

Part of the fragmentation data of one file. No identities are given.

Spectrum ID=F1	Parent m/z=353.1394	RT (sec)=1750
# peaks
353.139|1000; 219.066|33; 295.062|32; 283.061|17; 232.074|16;
164.009|14; 309.150|12; 176.009|9; 338.116|9; 245.082|9;
190.063|9; 327.090|8; 298.089|8; 296.065|7
